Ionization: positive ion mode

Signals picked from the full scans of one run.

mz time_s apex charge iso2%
298.175 114 3.0e3 - -
895.113 114 2.9e3 - -
286.574 114 1.6e4 2 -
251.045 114 1.2e4 - -
266.010 114 5.4e3 - -
692.079 114 5.4e3 1 20
235.062 114 4.7e3 - -
375.117 114 4.4e3 1 -
415.114 114 3.6e3 - -
450.150 114 3.6e3 - -
748.190 114 3.4e3 - -
548.174 114 2.9e3 - -
247.128 114 1.8e4 - -
658.187 114 5.7e3 - -
337.042 115 3.2e3 2 -
150.062 115 5.4e3 - -
107.049 115 4.5e3 - -
281.113 115 3.6e3 - -
454.066 115 3.5e3 - -
320.560 115 3.3e3 - -
307.065 115 8.1e3 - -
153.040 115 8.0e3 - -
233.552 115 3.7e3 - -
272.021 116 4.8e3 - -
357.249 116 9.0e3 - -
394.626 116 3.1e3 - -
311.180 116 8.4e3 - -
394.873 116 4.7e3 3 -
147.035 116 2.9e3 - -
244.165 117 7.7e3 - -
322.185 117 4.6e3 - -
236.070 117 8.3e3 - -
301.072 117 4.2e3 - -
240.102 118 1.8e4 - -
257.975 118 5.4e3 - -
203.138 118 5.3e3 - -
152.056 118 4.8e3 - -
159.969 118 5.6e3 - -
342.163 118 5.0e3 - -
574.127 118 2.9e3 - -
